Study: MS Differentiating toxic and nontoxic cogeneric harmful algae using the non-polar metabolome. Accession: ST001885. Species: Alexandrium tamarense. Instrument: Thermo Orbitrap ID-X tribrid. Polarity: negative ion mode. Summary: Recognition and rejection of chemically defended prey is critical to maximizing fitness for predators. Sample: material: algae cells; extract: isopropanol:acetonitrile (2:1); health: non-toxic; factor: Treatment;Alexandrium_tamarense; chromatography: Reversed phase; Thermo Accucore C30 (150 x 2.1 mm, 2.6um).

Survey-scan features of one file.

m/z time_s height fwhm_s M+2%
856.512 175 2.3e5 3 -
699.423 175 2.0e5 3 -
818.459 175 1.9e5 5 -
833.483 175 1.6e5 5 -
858.574 175 1.5e5 3 -
239.060 175 1.1e5 3 -
678.495 175 4.2e5 4 -
803.198 175 3.6e5 4 -
950.601 175 2.8e5 3 -
725.438 175 2.4e5 4 -
787.513 175 2.2e5 3 -
639.401 175 2.0e5 2 -
623.370 175 1.9e5 4 -
731.474 175 1.6e5 3 -
1162.920 175 1.6e5 5 -
1017.509 175 1.5e5 4 -
723.484 176 2.9e5 4 -
487.395 176 2.9e5 3 -
748.498 176 2.0e5 6 -
887.499 176 1.7e5 6 -
825.416 176 1.7e5 3 -
491.342 176 1.6e5 4 -
789.538 176 1.4e5 3 -
832.558 176 1.1e5 3 -
771.444 176 1.1e5 5 -
764.450 176 1.0e5 4 -
695.391 176 1.0e5 3 -
895.591 176 2.3e5 4 -
874.569 176 1.7e5 3 -
871.406 176 1.5e5 3 -
1262.914 176 1.5e5 6 -
355.019 176 1.3e5 4 -
999.536 176 1.1e5 2 -
519.027 176 1.1e5 16 -
772.491 177 4.3e5 3 -
898.627 177 2.5e5 3 -
299.099 177 2.3e5 6 -
888.503 177 1.6e5 4 -
832.530 177 1.5e5 4 -
403.346 178 4.8e5 3 -
527.353 178 4.2e5 3 -
781.752 178 3.5e5 3 -
355.285 178 3.4e5 3 -
794.489 178 3.0e5 6 -
481.363 178 2.7e5 3 -
709.407 178 2.5e5 5 -
667.479 178 2.5e5 4 -
1002.689 178 2.3e5 3 -
834.491 178 2.1e5 9 -
654.450 178 2.1e5 3 -
670.482 178 1.8e5 4 -
373.010 178 1.4e5 6 -
749.502 178 1.3e5 5 -
405.017 178 1.3e5 28 -
811.522 178 1.2e5 4 -
746.414 178 1.1e5 4 -
876.563 178 1.0e5 3 -
789.495 178 5.9e5 7 -
764.532 178 4.4e5 3 -
664.479 178 4.3e5 5 -
778.457 178 3.9e5 4 -
462.359 178 3.5e5 6 -
623.452 178 3.5e5 4 -
727.418 178 3.2e5 3 -
883.483 178 2.9e5 2 -
677.381 178 2.7e5 3 -
894.551 178 2.5e5 6 36
732.463 178 2.5e5 8 -
159.975 178 2.2e5 4 -
867.559 178 1.9e5 4 -
705.429 178 1.5e5 4 -
793.454 178 1.5e5 4 -
453.359 178 1.5e5 4 -
204.989 178 1.1e5 22 -
769.465 179 6.9e5 6 -
806.564 179 5.2e5 3 -
814.548 179 3.4e5 4 -
827.496 179 2.4e5 5 -
1212.917 179 2.2e5 20 -
926.601 179 1.9e5 3 -
787.522 179 1.6e5 4 -
789.480 179 1.6e5 3 -
668.511 179 1.5e5 6 -
1209.663 179 1.2e5 3 -
1050.690 179 1.1e5 3 -
681.469 179 1.0e5 2 -
696.505 179 5.1e5 4 -
1609.991 179 1.4e5 2 -
796.559 180 2.8e5 6 -
793.490 180 2.3e5 4 -
856.485 180 2.2e5 4 -
883.627 180 1.6e5 5 -
791.502 180 1.1e5 4 -
897.607 180 1.1e5 3 -
513.428 180 1.0e5 3 -
865.491 180 1.0e5 4 -
695.510 180 4.7e5 6 -
346.177 180 2.2e5 4 -
611.406 180 1.8e5 6 -
867.490 180 1.3e5 5 -
832.616 180 1.1e5 3 -
846.460 180 1.1e5 2 -
691.396 180 1.0e5 3 -
1052.535 180 1.0e5 3 -
618.458 181 3.6e5 4 -
828.518 181 2.2e5 3 -
905.471 181 1.8e5 5 -
168.836 181 1.2e5 2 -
940.513 181 4.8e5 3 -
197.808 181 3.3e5 2 -
173.436 181 2.5e5 4 -
773.498 181 2.3e5 13 -
941.518 181 1.8e5 3 -
199.805 181 1.7e5 2 -
170.833 181 1.7e5 3 -
172.830 181 1.4e5 3 -
1655.086 181 1.2e5 3 93
1777.011 181 1.1e5 3 -
367.264 181 1.1e5 3 -
689.463 182 5.4e5 7 -
195.811 182 2.5e5 2 -
517.267 182 1.7e5 4 -
1005.502 182 2.1e5 3 -
1771.113 182 1.7e5 2 95
906.474 182 1.2e5 4 -
1262.913 182 1.1e5 5 -
1005.580 183 6.8e5 4 -
1051.256 183 2.3e5 3 -
735.469 183 1.4e5 4 -
846.574 184 6.3e5 3 -
1362.907 184 1.1e5 9 -
802.548 184 4.2e5 3 -
831.527 184 2.5e5 4 98
958.566 184 1.3e5 2 -
897.570 184 1.3e5 9 -
772.448 184 1.2e5 3 -
741.434 185 3.4e5 4 -
842.564 185 3.4e5 2 24
881.575 185 3.3e5 4 -
791.496 185 3.0e5 5 -
883.483 185 3.0e5 3 -
505.333 185 3.0e5 3 -
673.468 185 1.5e5 8 -
785.485 185 1.5e5 4 -
259.002 185 1.4e5 8 -
308.998 185 1.3e5 16 -
783.444 185 1.1e5 3 -
1047.607 185 1.1e5 5 -
273.017 185 1.0e5 7 -
781.478 185 5.5e5 4 -
832.476 185 5.4e5 4 -
832.513 185 5.0e5 3 -
550.413 185 4.5e5 3 -
502.355 185 4.0e5 3 -
771.444 185 3.9e5 3 -
695.428 185 3.6e5 3 -
725.439 185 3.2e5 4 -
711.423 185 2.9e5 3 -
727.454 185 2.7e5 3 -
931.689 185 2.5e5 4 -
666.495 185 2.4e5 4 -
627.401 185 2.3e5 4 -
709.407 185 2.0e5 3 -
669.412 185 1.9e5 3 -
727.417 185 1.8e5 4 -
814.530 185 1.8e5 4 -
770.439 185 1.7e5 3 -
921.539 185 1.7e5 3 -
293.176 185 1.7e5 4 -
927.617 185 1.7e5 4 -
929.473 185 1.6e5 4 -
621.391 185 1.6e5 3 -
736.514 185 1.6e5 2 -
764.436 185 1.6e5 4 -
1312.910 185 1.5e5 12 -
609.391 185 1.5e5 3 -
785.460 185 1.4e5 4 -
785.496 185 1.4e5 3 -
778.465 185 1.2e5 2 -
423.007 185 1.2e5 8 -
451.039 185 1.2e5 13 -
968.547 185 1.2e5 4 -
469.030 185 1.2e5 13 -
700.492 185 1.1e5 7 -
683.427 185 1.1e5 6 -
156.981 185 1.0e5 3 -
701.439 185 1.0e5 4 -
805.466 185 1.0e5 3 -
384.189 186 4.6e5 3 -
804.481 186 3.6e5 4 -
985.483 186 3.2e5 3 -
159.975 186 3.1e5 3 -
367.241 186 2.9e5 3 -
937.534 186 2.8e5 3 -
632.489 186 2.8e5 2 -
695.485 186 2.5e5 4 73
231.932 186 2.5e5 3 -
639.401 186 2.3e5 3 -
697.407 186 2.1e5 4 -
911.585 186 1.9e5 3 -
